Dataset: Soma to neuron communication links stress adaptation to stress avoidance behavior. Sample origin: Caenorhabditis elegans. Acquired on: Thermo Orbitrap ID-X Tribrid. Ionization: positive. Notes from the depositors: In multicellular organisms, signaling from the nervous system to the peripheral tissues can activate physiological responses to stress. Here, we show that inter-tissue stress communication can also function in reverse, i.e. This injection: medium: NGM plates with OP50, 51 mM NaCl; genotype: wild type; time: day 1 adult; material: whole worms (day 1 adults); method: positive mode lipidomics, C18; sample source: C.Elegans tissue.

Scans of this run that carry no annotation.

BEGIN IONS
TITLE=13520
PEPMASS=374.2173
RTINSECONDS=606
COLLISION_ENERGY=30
66.0543 89
68.2624 100
88.1116 93
103.4926 87
128.4954 95
END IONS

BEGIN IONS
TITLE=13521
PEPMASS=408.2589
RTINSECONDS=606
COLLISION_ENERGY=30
116.9563 93
185.1978 82
221.8016 100
403.0797 84
END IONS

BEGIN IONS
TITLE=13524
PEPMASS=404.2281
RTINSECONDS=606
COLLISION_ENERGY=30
75.9637 100
134.5542 88
END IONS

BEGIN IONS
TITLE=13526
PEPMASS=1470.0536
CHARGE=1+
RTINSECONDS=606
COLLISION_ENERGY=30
184.0728 100
204.8376 11
537.3165 14
1030.9698 13
1168.7361 13
END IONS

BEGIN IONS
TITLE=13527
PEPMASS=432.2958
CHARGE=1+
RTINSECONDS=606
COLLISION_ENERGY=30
79.7924 77
88.1122 100
143.5989 75
168.0656 74
210.1445 86
401.5777 86
END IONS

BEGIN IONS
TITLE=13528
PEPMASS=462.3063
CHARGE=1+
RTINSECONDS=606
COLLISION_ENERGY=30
74.5299 84
89.3218 100
110.6438 87
130.4167 100
185.2782 95
END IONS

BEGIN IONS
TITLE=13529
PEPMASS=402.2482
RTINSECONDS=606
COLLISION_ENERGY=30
58.0598 100
59.4641 78
59.7074 88
62.1469 73
66.7453 87
106.2924 94
168.2327 90
END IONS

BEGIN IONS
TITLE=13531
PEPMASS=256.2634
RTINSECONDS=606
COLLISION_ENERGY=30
94.8119 17
95.5805 18
256.2640 100
END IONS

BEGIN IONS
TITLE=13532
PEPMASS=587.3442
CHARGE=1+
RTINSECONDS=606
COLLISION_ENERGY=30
78.0995 19
198.0118 19
273.2948 19
273.7540 20
389.4561 20
427.2497 100
END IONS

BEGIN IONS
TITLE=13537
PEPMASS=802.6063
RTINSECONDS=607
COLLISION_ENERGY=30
107.0221 3
174.1100 3
184.0731 100
341.1772 5
650.9658 3
704.4929 3
744.5557 4
END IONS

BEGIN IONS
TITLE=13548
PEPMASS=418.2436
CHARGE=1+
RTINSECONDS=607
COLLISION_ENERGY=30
99.3056 93
210.5246 100
END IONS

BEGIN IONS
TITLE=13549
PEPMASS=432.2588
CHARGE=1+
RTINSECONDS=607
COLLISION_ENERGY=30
51.5350 83
52.2833 78
53.4941 81
69.4623 81
138.4378 92
144.8615 100
168.1726 76
242.8095 76
END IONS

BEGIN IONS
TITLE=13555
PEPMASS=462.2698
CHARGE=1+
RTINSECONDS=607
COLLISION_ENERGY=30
131.1516 87
148.9580 90
172.9746 87
251.1673 100
END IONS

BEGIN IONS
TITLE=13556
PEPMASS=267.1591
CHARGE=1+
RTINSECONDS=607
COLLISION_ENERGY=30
105.9364 100
END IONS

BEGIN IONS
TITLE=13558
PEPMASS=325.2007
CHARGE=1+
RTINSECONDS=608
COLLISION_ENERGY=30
50.6395 83
56.7095 93
59.0345 92
196.4881 94
313.2960 100
END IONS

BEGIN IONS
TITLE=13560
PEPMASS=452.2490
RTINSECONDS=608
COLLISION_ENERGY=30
57.0009 81
100.9732 100
129.9064 90
239.1495 84
393.9112 94
END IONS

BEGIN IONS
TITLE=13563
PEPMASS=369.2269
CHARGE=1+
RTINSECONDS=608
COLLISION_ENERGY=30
74.9384 100
345.6728 96
END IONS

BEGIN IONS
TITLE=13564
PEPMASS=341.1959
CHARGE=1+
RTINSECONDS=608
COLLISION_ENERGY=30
159.9309 95
249.8926 100
END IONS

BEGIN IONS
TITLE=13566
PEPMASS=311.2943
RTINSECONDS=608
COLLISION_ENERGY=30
86.2945 93
293.2982 100
END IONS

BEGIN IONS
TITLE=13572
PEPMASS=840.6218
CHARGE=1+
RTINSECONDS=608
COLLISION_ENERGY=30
125.0004 2
184.0731 100
185.0764 2
782.5692 5
END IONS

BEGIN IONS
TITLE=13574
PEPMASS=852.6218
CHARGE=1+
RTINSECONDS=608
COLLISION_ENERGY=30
149.8154 2
184.0522 4
184.0731 100
185.0774 2
564.1706 2
624.5048 3
643.0236 2
794.5716 7
END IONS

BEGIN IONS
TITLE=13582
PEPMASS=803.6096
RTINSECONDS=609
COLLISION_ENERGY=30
86.0963 19
109.1015 4
146.9815 63
184.0729 44
280.8528 4
287.1593 4
463.2246 5
561.5034 4
599.5051 17
621.4852 100
745.4773 25
END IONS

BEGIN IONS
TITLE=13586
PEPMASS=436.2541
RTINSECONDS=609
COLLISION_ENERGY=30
82.9216 63
109.0464 67
144.8777 65
149.0238 100
227.8720 62
270.1449 59
END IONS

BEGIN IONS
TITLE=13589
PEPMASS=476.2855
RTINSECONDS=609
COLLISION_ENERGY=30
67.2899 89
97.0876 86
99.7440 96
134.4676 97
149.6526 91
255.3281 99
286.9493 100
314.5229 90
351.0373 86
END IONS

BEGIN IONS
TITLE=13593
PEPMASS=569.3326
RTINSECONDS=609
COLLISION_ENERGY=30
83.0787 19
236.7943 23
238.9689 33
248.2899 24
307.0661 49
323.0617 100
389.1449 36
405.1408 79
407.1526 35
471.2266 27
487.2259 35
END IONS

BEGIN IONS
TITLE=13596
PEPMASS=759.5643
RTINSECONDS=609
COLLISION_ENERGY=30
102.5061 3
120.7465 3
184.0732 100
185.0767 16
END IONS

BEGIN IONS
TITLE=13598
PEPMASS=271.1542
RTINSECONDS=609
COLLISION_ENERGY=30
254.9529 100
END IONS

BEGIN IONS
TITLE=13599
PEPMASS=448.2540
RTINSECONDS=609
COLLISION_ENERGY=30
56.2292 59
78.6996 58
88.1121 100
135.0371 57
146.6904 66
411.2256 64
END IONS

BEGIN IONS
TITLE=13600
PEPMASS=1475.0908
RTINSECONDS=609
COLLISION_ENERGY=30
164.8562 25
184.0738 100
340.9240 26
345.9203 25
442.7970 30
482.2681 29
818.4746 33
1190.7668 27
END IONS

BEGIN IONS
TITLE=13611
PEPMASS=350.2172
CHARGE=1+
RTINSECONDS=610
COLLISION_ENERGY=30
50.2591 98
63.8821 92
71.6937 97
153.6506 100
182.9054 92
183.6227 97
187.6551 99
END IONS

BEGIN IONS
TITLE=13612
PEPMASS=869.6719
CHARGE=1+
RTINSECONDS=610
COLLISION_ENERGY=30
100.9878 45
184.0733 100
297.7798 42
633.1128 50
731.6636 50
END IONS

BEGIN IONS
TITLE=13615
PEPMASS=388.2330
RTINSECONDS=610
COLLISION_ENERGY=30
55.5109 60
74.6620 57
88.1126 100
101.3536 56
129.6327 53
166.6930 56
306.7791 59
380.3253 62
END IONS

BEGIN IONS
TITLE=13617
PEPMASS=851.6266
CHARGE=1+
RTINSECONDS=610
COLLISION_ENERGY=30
118.9139 4
143.0017 4
184.0729 100
202.1076 8
368.3511 4
623.5009 8
END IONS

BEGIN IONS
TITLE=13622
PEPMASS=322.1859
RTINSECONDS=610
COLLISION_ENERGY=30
93.9907 95
118.1120 85
118.9027 96
120.1312 79
213.2053 100
308.9762 100
END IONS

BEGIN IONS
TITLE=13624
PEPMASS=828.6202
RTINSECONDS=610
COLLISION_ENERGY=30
146.9811 5
184.0731 100
281.0661 6
297.3543 6
446.4848 5
END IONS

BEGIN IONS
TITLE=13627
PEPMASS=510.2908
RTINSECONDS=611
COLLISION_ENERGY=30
57.8154 74
61.3530 87
125.7480 76
221.8908 100
END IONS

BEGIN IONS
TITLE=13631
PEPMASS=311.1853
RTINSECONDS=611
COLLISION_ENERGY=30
61.2652 98
74.1344 100
198.6888 98
END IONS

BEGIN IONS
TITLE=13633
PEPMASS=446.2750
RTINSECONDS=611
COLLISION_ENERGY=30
52.2310 100
88.1114 89
174.8994 99
END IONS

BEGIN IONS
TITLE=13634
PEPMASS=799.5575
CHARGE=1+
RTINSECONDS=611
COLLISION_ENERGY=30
86.0965 12
97.1118 7
184.0729 100
185.0759 21
186.0785 17
230.1224 7
240.1908 7
350.7365 7
END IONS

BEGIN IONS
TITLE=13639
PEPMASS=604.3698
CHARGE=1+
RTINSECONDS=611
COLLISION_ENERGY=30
75.0132 16
75.0596 15
117.9840 17
187.1511 14
339.0572 16
427.2513 100
455.1257 18
501.0609 16
END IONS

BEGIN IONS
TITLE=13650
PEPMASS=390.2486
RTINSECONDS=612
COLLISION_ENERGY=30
59.1428 14
71.6299 13
100.3142 15
108.6908 15
110.4987 12
149.0233 100
180.4659 12
END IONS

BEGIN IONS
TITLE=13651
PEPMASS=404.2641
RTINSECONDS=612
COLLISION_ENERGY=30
50.0078 92
56.5859 100
73.6272 97
END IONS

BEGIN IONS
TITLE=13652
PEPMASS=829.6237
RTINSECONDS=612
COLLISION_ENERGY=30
144.1628 8
146.9819 68
184.0731 100
185.0769 12
625.2401 7
625.5190 17
647.5008 80
771.4976 21
END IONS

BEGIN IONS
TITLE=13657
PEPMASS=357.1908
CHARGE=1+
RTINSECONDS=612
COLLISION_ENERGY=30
63.2077 93
67.4536 85
125.8223 100
215.7882 90
END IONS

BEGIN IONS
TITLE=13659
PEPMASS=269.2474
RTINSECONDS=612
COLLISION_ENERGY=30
115.8941 88
130.0108 88
147.1160 74
195.1020 100
END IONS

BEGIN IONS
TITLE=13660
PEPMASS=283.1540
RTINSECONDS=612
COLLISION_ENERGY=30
50.8951 71
56.0757 62
60.8902 73
62.0421 81
69.0704 71
77.0761 89
85.9183 76
91.8710 81
98.0003 78
109.0649 100
113.9387 72
127.9034 70
141.9545 76
149.1180 77
153.0351 79
154.0075 83
156.8363 80
167.9441 75
178.9744 85
184.0522 75
193.0907 75
199.7754 80
227.2392 63
232.0909 81
235.0531 73
261.8162 73
283.1554 88
END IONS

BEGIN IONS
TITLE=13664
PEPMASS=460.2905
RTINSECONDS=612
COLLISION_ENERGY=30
101.1118 78
159.0655 100
207.0494 78
243.1074 76
END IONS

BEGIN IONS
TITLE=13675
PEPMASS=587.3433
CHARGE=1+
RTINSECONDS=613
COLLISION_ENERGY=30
109.8992 47
117.1136 52
121.0097 57
194.9437 55
427.2504 100
END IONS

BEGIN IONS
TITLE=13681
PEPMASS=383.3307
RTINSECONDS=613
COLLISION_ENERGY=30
55.0352 25
171.0467 23
270.2686 25
383.3311 100
END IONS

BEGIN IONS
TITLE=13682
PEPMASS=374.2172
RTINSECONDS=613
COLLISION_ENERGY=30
53.9462 74
58.2134 100
70.2394 83
72.8094 84
93.2775 83
123.7692 89
246.5785 85
264.3916 77
285.6945 76
END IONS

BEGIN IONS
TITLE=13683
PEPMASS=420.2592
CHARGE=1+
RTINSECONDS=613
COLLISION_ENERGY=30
53.3214 78
53.5824 100
60.0891 82
108.6278 82
122.5457 73
283.8539 78
338.7584 78
END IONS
